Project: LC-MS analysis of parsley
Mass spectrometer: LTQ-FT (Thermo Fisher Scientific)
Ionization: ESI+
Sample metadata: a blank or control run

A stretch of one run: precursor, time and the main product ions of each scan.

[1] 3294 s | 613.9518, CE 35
major (> 25 %)	598.483; 597.202; 596.040; 525.587; 485.988; 483.299; 470.953; 368.698; 349.381
minor (≤ 25 %)	554.358

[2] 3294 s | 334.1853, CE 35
major (> 25 %)	317.116; 316.392; 315.759; 298.944; 288.875; 169.085
minor (≤ 25 %)	325.686; 283.124; 271.140; 242.978

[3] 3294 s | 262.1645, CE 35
major (> 25 %)	245.003; 244.125; 220.921; 206.059
minor (≤ 25 %)	247.068; 219.069; 215.815; 200.133; 172.194; 121.010

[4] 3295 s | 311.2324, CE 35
major (> 25 %)	294.149; 293.306; 276.206; 259.282; 258.261
minor (≤ 25 %)	277.132; 253.101; 241.105; 237.070; 223.209

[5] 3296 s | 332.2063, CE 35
major (> 25 %)	315.021; 314.295
minor (≤ 25 %)	304.345; 297.127; 283.139; 268.923; 254.986; 226.820; 168.952; 160.808

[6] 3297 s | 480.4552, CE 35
major (> 25 %)	462.980; 462.213; 461.513; 445.033; 438.834; 438.079; 422.120; 367.385; 331.146; 165.053

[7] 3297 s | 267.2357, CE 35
major (> 25 %)	249.143; 235.011; 209.097
minor (≤ 25 %)	250.986; 225.094; 168.987; 151.184; 122.965; 108.975; 95.041

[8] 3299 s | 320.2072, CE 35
major (> 25 %)	303.287; 284.802; 279.073; 257.236
minor (≤ 25 %)	274.166; 185.105; 182.981; 169.045; 98.935; 96.945

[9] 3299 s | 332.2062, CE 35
major (> 25 %)	314.982; 314.140
minor (≤ 25 %)	323.314; 296.962; 290.975; 268.933; 254.959; 226.936; 169.042; 141.102

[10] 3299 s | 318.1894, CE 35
major (> 25 %)	300.996; 300.130; 282.963
minor (≤ 25 %)	286.883; 276.988; 272.167; 268.942; 262.250; 255.141; 137.058

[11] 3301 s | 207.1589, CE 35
major (> 25 %)	150.997; 144.951; 133.010
minor (≤ 25 %)	189.074; 119.038; 101.079; 89.009

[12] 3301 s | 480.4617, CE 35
major (> 25 %)	463.526; 462.784; 434.179; 309.325; 277.203
minor (≤ 25 %)	471.392; 435.063; 421.130; 392.433; 223.178

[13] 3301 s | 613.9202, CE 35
major (> 25 %)	596.469; 595.348; 555.352; 541.334; 525.359; 467.268; 356.931; 327.376; 295.708
minor (≤ 25 %)	532.184

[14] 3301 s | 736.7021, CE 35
major (> 25 %)	718.278; 375.138
minor (≤ 25 %)	719.165; 690.351; 590.584; 511.031; 485.753

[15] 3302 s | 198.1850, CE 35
major (> 25 %)	121.040; 110.985; 106.984; 99.941; 97.031; 94.960; 92.945; 82.936; 80.973; 69.005

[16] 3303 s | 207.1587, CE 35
major (> 25 %)	150.981; 145.053; 132.987
minor (≤ 25 %)	191.021; 189.173; 179.046; 165.049; 88.994

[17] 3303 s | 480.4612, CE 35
major (> 25 %)	463.370; 462.513; 444.737; 439.153; 434.512
minor (≤ 25 %)	467.908; 446.307; 421.299; 417.491; 333.182

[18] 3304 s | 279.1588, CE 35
major (> 25 %)	261.210; 204.812; 149.031
minor (≤ 25 %)	262.962; 243.283; 235.036; 233.236; 221.200; 220.270; 193.124

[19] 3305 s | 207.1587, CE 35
major (> 25 %)	151.025; 145.082; 132.997
minor (≤ 25 %)	189.094; 163.202; 161.100; 101.033; 88.942

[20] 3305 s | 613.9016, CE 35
major (> 25 %)	595.329; 568.156; 554.243; 553.099; 542.260; 493.404; 385.800; 358.154; 300.256; 293.175

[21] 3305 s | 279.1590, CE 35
major (> 25 %)	261.164; 243.218; 221.066; 204.799; 149.028
minor (≤ 25 %)	235.114; 233.112; 219.173; 203.156; 193.022

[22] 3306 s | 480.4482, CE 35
major (> 25 %)	463.199; 462.301; 444.311; 438.955; 434.150; 335.070; 278.312
minor (≤ 25 %)	464.393; 366.301; 309.083

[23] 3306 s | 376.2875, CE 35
major (> 25 %)	359.056; 358.222; 340.961; 335.013; 313.251
minor (≤ 25 %)	346.916; 333.208; 330.749; 181.016; 156.989

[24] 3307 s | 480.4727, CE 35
major (> 25 %)	461.751; 421.105; 418.166; 393.412; 379.156; 367.737; 365.132; 252.032; 206.090; 167.000

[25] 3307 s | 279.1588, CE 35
major (> 25 %)	261.130; 221.116; 204.864; 149.003
minor (≤ 25 %)	243.260; 235.123; 233.076; 192.936; 166.975; 94.937

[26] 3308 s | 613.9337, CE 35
major (> 25 %)	596.518; 595.880; 578.235; 573.058; 567.559; 526.349; 444.423; 411.138; 346.772; 339.029

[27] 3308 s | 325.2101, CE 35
major (> 25 %)	269.147; 268.152
minor (≤ 25 %)	307.168; 267.095; 213.008

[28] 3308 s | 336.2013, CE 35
major (> 25 %)	319.066; 318.214; 168.937
minor (≤ 25 %)	300.695; 292.253; 290.102; 274.262; 201.021; 122.987; 115.042

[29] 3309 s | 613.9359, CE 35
major (> 25 %)	604.989; 596.189; 578.417; 555.273; 500.963; 456.366; 369.115; 357.204; 317.005; 280.962

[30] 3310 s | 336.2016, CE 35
major (> 25 %)	318.943; 318.128; 122.970; 114.912
minor (≤ 25 %)	308.200; 294.917; 290.255; 276.185; 250.979; 169.013

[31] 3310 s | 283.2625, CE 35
major (> 25 %)	265.222
minor (≤ 25 %)	266.864; 225.152; 195.100; 149.091; 137.162; 135.014; 120.856; 109.090; 94.983

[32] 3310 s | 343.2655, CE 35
major (> 25 %)	325.251
minor (≤ 25 %)	307.151

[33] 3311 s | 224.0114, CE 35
major (> 25 %)	208.009; 207.013; 182.959
minor (≤ 25 %)	210.021; 205.029; 200.815; 178.094; 164.999; 153.038; 152.016

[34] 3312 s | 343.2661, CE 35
major (> 25 %)	325.250
minor (≤ 25 %)	307.321

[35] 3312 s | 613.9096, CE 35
major (> 25 %)	595.841; 579.443; 578.497; 576.024; 541.387; 513.297; 481.171; 442.200; 383.436; 341.391

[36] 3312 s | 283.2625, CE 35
major (> 25 %)	265.152
minor (≤ 25 %)	267.138; 241.274; 237.144; 191.033; 165.120; 149.088; 135.108; 108.984; 95.057

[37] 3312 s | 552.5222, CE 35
major (> 25 %)	535.023; 506.447; 495.173; 494.168; 492.068; 364.992; 352.244; 350.200; 308.241; 223.284

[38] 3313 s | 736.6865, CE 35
major (> 25 %)	719.276; 718.076; 700.812; 690.290; 676.113; 632.317; 524.362; 454.092; 453.391

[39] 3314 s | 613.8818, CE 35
major (> 25 %)	595.156; 555.701; 531.708; 379.158; 328.956
minor (≤ 25 %)	577.245; 570.405; 387.144; 376.416; 323.078

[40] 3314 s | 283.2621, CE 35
major (> 25 %)	265.238; 247.227
minor (≤ 25 %)	177.022; 149.103; 137.115; 135.025; 123.040; 109.063; 97.015; 94.980

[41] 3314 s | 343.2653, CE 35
major (> 25 %)	325.269
minor (≤ 25 %)	307.155; 297.081; 255.146

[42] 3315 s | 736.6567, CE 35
major (> 25 %)	724.477; 718.551; 701.212; 690.248; 661.353; 643.402; 603.356; 590.469

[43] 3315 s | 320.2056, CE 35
major (> 25 %)	302.906; 302.110; 274.165
minor (≤ 25 %)	275.080; 271.026; 264.273; 184.961; 138.998; 123.058; 96.862

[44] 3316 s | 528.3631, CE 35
major (> 25 %)	341.228
minor (≤ 25 %)	509.878; 487.246; 339.208; 323.150; 305.299; 171.193

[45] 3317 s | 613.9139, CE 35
major (> 25 %)	597.027; 555.418; 483.328; 476.954; 441.504; 411.385; 367.058; 354.795; 346.975; 324.222

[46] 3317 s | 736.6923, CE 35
major (> 25 %)	691.472; 652.052; 643.473; 604.392; 600.364; 536.662; 522.693; 519.262

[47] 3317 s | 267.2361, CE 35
major (> 25 %)	249.058; 209.145; 122.902
minor (≤ 25 %)	250.098; 231.262; 223.101; 206.909; 179.049; 169.006; 108.941

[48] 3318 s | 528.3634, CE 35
major (> 25 %)	341.245
minor (≤ 25 %)	465.117; 323.179

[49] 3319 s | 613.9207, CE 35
major (> 25 %)	596.588; 595.313; 590.718; 567.795; 555.317; 553.551; 515.399; 467.199; 367.134; 342.234

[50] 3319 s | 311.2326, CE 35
major (> 25 %)	294.146; 293.197; 276.138; 259.182
minor (≤ 25 %)	277.193; 258.198; 250.188; 248.130; 233.143; 215.129

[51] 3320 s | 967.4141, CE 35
major (> 25 %)	931.237; 869.358

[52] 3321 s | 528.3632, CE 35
major (> 25 %)	341.210
minor (≤ 25 %)	323.283

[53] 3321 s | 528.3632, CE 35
major (> 25 %)	342.183; 341.199
minor (≤ 25 %)	511.034; 499.413; 355.667; 324.152; 323.254; 307.247; 297.146

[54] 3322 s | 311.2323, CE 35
major (> 25 %)	294.176; 293.134; 277.134; 276.201; 259.234; 258.169; 248.243; 215.174
minor (≤ 25 %)	253.026; 250.157

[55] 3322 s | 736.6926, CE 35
major (> 25 %)	718.529; 717.919; 717.087; 700.690; 689.496; 687.962; 679.338; 664.581; 637.339; 622.862

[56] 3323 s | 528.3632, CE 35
major (> 25 %)	342.256; 341.126
minor (≤ 25 %)	517.504; 511.028; 487.963; 441.043; 434.723; 280.184; 255.172

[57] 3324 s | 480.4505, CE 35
major (> 25 %)	463.529; 462.252; 459.116; 434.890; 423.471
minor (≤ 25 %)	444.862; 437.284; 417.111; 169.216; 154.955

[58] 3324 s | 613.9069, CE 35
major (> 25 %)	595.731; 499.717; 383.058; 304.251
minor (≤ 25 %)	605.085; 580.180; 567.518; 398.288; 387.919; 311.228

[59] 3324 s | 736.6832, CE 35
major (> 25 %)	718.386; 673.618; 659.264; 641.389; 638.312; 632.575; 447.140; 411.342
minor (≤ 25 %)	717.674; 477.049

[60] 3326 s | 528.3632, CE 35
major (> 25 %)	342.220; 341.288
minor (≤ 25 %)	519.933; 512.211; 511.200; 487.659; 483.672; 424.096; 381.451; 324.307

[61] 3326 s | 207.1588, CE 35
major (> 25 %)	150.986; 144.953; 133.024
minor (≤ 25 %)	189.083; 165.067; 88.984

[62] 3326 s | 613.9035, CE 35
major (> 25 %)	596.281; 595.192; 439.276; 438.344
minor (≤ 25 %)	585.325; 550.245; 345.089; 269.113; 183.095; 178.983

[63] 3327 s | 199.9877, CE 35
major (> 25 %)	158.881
minor (≤ 25 %)	183.152; 182.217; 181.096; 129.050; 97.106; 84.006; 81.001

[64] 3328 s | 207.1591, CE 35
major (> 25 %)	151.018; 144.985; 133.014
minor (≤ 25 %)	189.179; 179.083; 166.002; 118.959; 88.987

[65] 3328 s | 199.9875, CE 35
major (> 25 %)	158.868
minor (≤ 25 %)	183.146; 182.153; 98.080; 96.922; 95.054; 82.923

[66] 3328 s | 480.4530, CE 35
major (> 25 %)	463.357; 462.498; 461.874; 422.387; 421.436; 417.092; 243.048
minor (≤ 25 %)	434.341; 376.251; 182.911

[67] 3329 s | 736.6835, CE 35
major (> 25 %)	720.166; 717.883; 694.977; 690.567; 676.959; 645.811; 633.508; 591.456; 530.231; 441.250

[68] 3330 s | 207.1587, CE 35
major (> 25 %)	150.994; 145.076; 132.982
minor (≤ 25 %)	197.914; 189.104; 119.070; 107.028; 100.926; 88.957

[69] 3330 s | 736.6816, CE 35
major (> 25 %)	734.732; 727.533; 719.107; 699.525; 682.526; 675.032; 644.379; 577.123
minor (≤ 25 %)	666.164; 469.120

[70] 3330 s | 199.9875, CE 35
major (> 25 %)	158.961
minor (≤ 25 %)	183.074; 182.067; 181.084; 157.820; 111.129; 107.939; 99.959; 98.009; 83.011

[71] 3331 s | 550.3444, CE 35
major (> 25 %)	363.244
minor (≤ 25 %)	532.532; 364.426

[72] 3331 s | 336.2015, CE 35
major (> 25 %)	319.024; 318.066; 290.700; 123.032
minor (≤ 25 %)	300.782; 299.892; 228.983; 200.996; 169.066; 115.017

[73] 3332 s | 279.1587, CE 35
major (> 25 %)	204.907; 149.083
minor (≤ 25 %)	261.305; 243.112; 237.014; 234.994; 233.204; 221.091; 192.997; 166.894

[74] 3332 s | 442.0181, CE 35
major (> 25 %)	424.404; 399.355; 396.292; 385.934; 384.192; 382.281; 368.100; 308.947; 295.333; 138.947

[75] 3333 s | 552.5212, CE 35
major (> 25 %)	534.511; 365.308; 364.373
minor (≤ 25 %)	535.308; 533.898; 510.961; 412.738; 393.211; 363.119; 358.093

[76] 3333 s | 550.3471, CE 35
major (> 25 %)	363.216
minor (≤ 25 %)	514.736; 377.442; 364.246; 193.048

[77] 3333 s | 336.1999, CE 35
major (> 25 %)	318.176
minor (≤ 25 %)	319.060; 290.802; 261.200; 251.263; 229.146; 202.142; 122.969; 115.055; 113.051

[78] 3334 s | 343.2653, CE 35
major (> 25 %)	325.193
minor (≤ 25 %)	326.081; 307.282; 255.165

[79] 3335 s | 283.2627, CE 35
major (> 25 %)	265.123; 247.269
minor (≤ 25 %)	267.032; 225.160; 149.093; 135.013; 123.112; 120.950; 109.098; 94.982

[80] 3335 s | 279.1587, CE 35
major (> 25 %)	261.113; 221.208; 204.870
minor (≤ 25 %)	262.963; 237.968; 235.126; 223.086; 201.097; 193.015; 148.900

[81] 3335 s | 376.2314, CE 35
major (> 25 %)	359.030; 357.985; 340.843
minor (≤ 25 %)	335.052; 330.966; 330.272; 292.324; 284.997; 226.744; 202.913

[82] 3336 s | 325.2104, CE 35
major (> 25 %)	269.194; 268.103
minor (≤ 25 %)	307.150; 267.169; 265.027; 213.131; 212.127

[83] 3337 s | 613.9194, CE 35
major (> 25 %)	604.257; 556.519; 555.178; 551.992; 550.177; 467.458; 447.365; 442.248; 414.220; 395.285

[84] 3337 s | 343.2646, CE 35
major (> 25 %)	325.167

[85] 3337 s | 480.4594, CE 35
major (> 25 %)	463.180; 462.406
minor (≤ 25 %)	444.172; 439.323; 411.397; 405.128; 404.115; 365.295; 352.248; 151.127

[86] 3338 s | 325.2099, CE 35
major (> 25 %)	269.293; 268.265
minor (≤ 25 %)	307.220; 283.314; 267.081; 265.244; 213.061

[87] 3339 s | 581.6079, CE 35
major (> 25 %)	564.039; 563.060; 395.195; 394.189
minor (≤ 25 %)	519.250; 493.152; 474.717; 411.449; 380.338; 335.206

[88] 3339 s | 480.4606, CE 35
major (> 25 %)	470.912; 463.234; 462.264; 381.377; 351.159; 321.019; 190.088
minor (≤ 25 %)	421.450; 363.253; 320.143

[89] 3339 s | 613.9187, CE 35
major (> 25 %)	596.250; 595.457; 567.715; 553.462; 551.492; 482.146; 412.078; 383.257; 341.121; 202.809

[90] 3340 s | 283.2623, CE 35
major (> 25 %)	265.126; 247.270
minor (≤ 25 %)	266.998; 225.089; 176.929; 149.003; 135.052; 121.034; 109.048; 95.007

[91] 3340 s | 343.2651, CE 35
major (> 25 %)	325.241
minor (≤ 25 %)	255.189

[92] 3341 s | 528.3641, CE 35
major (> 25 %)	341.158
minor (≤ 25 %)	492.308; 482.124; 355.218; 327.124; 323.328; 188.024

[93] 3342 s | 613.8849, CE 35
major (> 25 %)	596.342; 578.347; 577.446; 569.123; 567.160; 547.730; 537.358; 443.298; 410.459; 358.074

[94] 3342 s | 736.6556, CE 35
major (> 25 %)	718.662; 685.015; 637.247; 631.337; 578.414
minor (≤ 25 %)	700.462; 624.325; 618.176; 506.702; 458.039

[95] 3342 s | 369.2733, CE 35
major (> 25 %)	351.161; 199.181; 182.175
minor (≤ 25 %)	352.382; 333.369; 328.325; 295.134; 251.163; 188.099; 169.943

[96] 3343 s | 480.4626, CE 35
major (> 25 %)	463.243; 462.387; 420.342; 403.347; 265.158
minor (≤ 25 %)	392.025; 385.258; 366.159; 308.078; 166.920

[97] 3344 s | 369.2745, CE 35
major (> 25 %)	352.346; 351.221; 182.074
minor (≤ 25 %)	333.304; 327.203; 311.283; 209.081; 199.188; 181.148; 170.186

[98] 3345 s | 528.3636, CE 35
major (> 25 %)	355.349; 341.286; 327.312
minor (≤ 25 %)	519.251; 506.918; 486.744; 451.318; 402.412; 395.278; 309.198

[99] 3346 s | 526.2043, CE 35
major (> 25 %)	508.475; 507.650; 484.848; 466.234; 303.142
minor (≤ 25 %)	499.492; 490.826; 469.117; 452.183; 356.817

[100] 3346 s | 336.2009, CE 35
major (> 25 %)	319.092; 318.258; 300.363; 123.027
minor (≤ 25 %)	301.121; 291.289; 251.147; 226.751; 139.011; 114.984

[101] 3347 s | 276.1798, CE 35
major (> 25 %)	259.053; 258.077; 241.113; 234.985
minor (≤ 25 %)	248.076; 230.911; 217.137; 216.053; 191.872; 99.092

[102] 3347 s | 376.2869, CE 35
major (> 25 %)	359.014; 358.103; 341.182; 340.334; 331.210
minor (≤ 25 %)	335.022; 319.113; 313.343; 285.139; 254.839

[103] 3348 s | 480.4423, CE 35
major (> 25 %)	462.935; 462.293; 445.020; 439.303; 398.890; 392.102
minor (≤ 25 %)	464.417; 421.315; 416.936; 393.240

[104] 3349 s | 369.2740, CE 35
major (> 25 %)	351.239; 182.191
minor (≤ 25 %)	352.329; 333.297; 323.121; 311.152; 295.019; 199.179; 181.139; 171.144

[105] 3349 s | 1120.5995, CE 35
major (> 25 %)	1038.845; 889.848; 877.808; 778.152; 777.116

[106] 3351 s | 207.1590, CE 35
major (> 25 %)	151.048; 145.129; 133.048
minor (≤ 25 %)	190.921; 189.074; 100.999; 88.920

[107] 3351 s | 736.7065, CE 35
major (> 25 %)	691.517; 648.132; 528.341; 484.201
minor (≤ 25 %)	734.942; 563.691; 442.276; 433.322

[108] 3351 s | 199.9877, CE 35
major (> 25 %)	158.866
minor (≤ 25 %)	183.021; 182.021; 112.063; 110.970; 98.011; 83.038

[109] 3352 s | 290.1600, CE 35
major (> 25 %)	272.971; 272.077; 255.071
minor (≤ 25 %)	262.295; 259.057; 248.858; 227.159; 191.920; 168.939; 147.119

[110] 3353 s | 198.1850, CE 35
major (> 25 %)	120.960; 113.998; 107.058; 99.946; 96.875; 94.938; 92.992; 83.034; 80.964; 68.988

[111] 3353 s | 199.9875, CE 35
major (> 25 %)	158.882
minor (≤ 25 %)	182.170; 111.090

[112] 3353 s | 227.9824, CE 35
major (> 25 %)	210.078; 186.941
minor (≤ 25 %)	211.137; 209.085; 207.082; 193.056; 191.212; 175.107; 170.080; 169.031

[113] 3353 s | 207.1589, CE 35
major (> 25 %)	151.043; 145.037; 132.935
minor (≤ 25 %)	190.816; 189.012; 164.840; 149.021; 88.975

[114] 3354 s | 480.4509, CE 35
major (> 25 %)	464.817; 463.108; 462.165; 445.044; 439.044; 434.052; 393.275; 390.391; 336.090; 295.675

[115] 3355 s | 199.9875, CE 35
major (> 25 %)	158.944
minor (≤ 25 %)	183.085; 182.068; 98.055; 96.974; 83.034

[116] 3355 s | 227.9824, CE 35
major (> 25 %)	211.020; 210.076; 209.016
minor (≤ 25 %)	215.781; 193.212; 191.124; 175.049; 170.017; 169.104; 96.979

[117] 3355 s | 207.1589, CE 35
major (> 25 %)	150.993; 145.073; 133.019
minor (≤ 25 %)	191.034; 189.151; 179.126; 165.145; 149.062; 123.046; 88.965

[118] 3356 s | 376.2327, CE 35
major (> 25 %)	358.936; 358.093; 327.111
minor (≤ 25 %)	345.078; 341.225; 329.992; 323.198; 273.108; 253.057; 218.987
